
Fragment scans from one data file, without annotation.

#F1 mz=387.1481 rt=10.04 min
(101.0232 1.5)|(185.0933 0.8)|(387.1483 100.0)
